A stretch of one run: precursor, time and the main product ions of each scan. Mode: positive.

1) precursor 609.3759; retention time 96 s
(609.376 1000), (271.255 53), (259.030 49), (59.965 46), (304.924 45)

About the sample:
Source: Komagataella phaffii
Mass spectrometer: Q Exactive HF
Study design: Lipidomics of the yeast Komagataella phaffii by HILIC LC-MS/MS, used as a benchmark material for traceable lipid class quantification. The deposited runs are replicate positive-mode data-dependent acquisitions of one yeast extract, with no comparison between groups.
Material: yeast cells lipid extract
Method: HILIC iHILIC-P, positive mode, DDA, Q Exactive HF
Dataset: Komagataella phaffii lipids iHILIC
